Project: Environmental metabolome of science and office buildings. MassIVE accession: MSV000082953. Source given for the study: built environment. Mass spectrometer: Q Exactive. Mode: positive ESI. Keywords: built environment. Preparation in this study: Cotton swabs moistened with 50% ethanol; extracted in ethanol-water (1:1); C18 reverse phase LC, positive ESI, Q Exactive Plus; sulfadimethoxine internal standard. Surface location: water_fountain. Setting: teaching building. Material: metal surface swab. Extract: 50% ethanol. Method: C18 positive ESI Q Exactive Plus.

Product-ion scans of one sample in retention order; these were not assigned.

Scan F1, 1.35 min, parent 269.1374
| m/z | rel. int. |
|---|---|
| 57.070 | 76 |
| 69.070 | 54 |
| 81.070 | 82 |
| 95.049 | 54 |
| 95.085 | 93 |
| 99.044 | 72 |
| 107.086 | 61 |
| 109.101 | 55 |
| 125.060 | 98 |
| 181.049 | 53 |
| 228.232 | 111 |
| 251.126 | 130 |
| 251.201 | 123 |
| 269.136 | 999 |

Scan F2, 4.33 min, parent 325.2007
| m/z | rel. int. |
|---|---|
| 81.070 | 165 |
| 93.070 | 150 |
| 95.085 | 235 |
| 99.044 | 250 |
| 99.080 | 157 |
| 107.085 | 179 |
| 109.065 | 154 |
| 123.080 | 150 |
| 135.081 | 143 |
| 176.083 | 144 |
| 289.180 | 216 |
| 307.130 | 204 |
| 307.189 | 217 |
| 325.199 | 999 |

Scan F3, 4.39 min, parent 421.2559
| m/z | rel. int. |
|---|---|
| 95.086 | 14 |
| 99.044 | 17 |
| 107.085 | 13 |
| 109.065 | 12 |
| 123.042 | 18 |
| 123.081 | 14 |
| 125.096 | 15 |
| 137.060 | 15 |
| 167.070 | 12 |
| 227.128 | 23 |
| 305.136 | 22 |
| 387.201 | 23 |
| 403.252 | 20 |
| 421.260 | 999 |

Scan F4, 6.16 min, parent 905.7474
| m/z | rel. int. |
|---|---|
| 91.054 | 127 |
| 212.237 | 103 |
| 304.299 | 999 |
| 305.303 | 116 |

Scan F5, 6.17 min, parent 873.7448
| m/z | rel. int. |
|---|---|
| 91.054 | 119 |
| 212.237 | 103 |
| 304.299 | 999 |
| 305.303 | 124 |

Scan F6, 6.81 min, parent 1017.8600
| m/z | rel. int. |
|---|---|
| 91.054 | 119 |
| 240.268 | 112 |
| 332.331 | 999 |
| 333.334 | 124 |

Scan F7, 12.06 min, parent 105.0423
| m/z | rel. int. |
|---|---|
| 58.065 | 138 |
| 60.081 | 523 |
| 64.016 | 999 |
| 72.081 | 21 |
| 105.045 | 50 |

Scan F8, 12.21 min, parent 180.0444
| m/z | rel. int. |
|---|---|
| 56.965 | 759 |
| 97.991 | 460 |
| 98.961 | 69 |
| 111.968 | 123 |
| 113.964 | 194 |
| 116.002 | 237 |
| 116.972 | 999 |
| 129.979 | 57 |
| 131.974 | 98 |
| 139.018 | 91 |
| 139.988 | 819 |
| 148.962 | 44 |
| 154.990 | 57 |
| 157.974 | 53 |
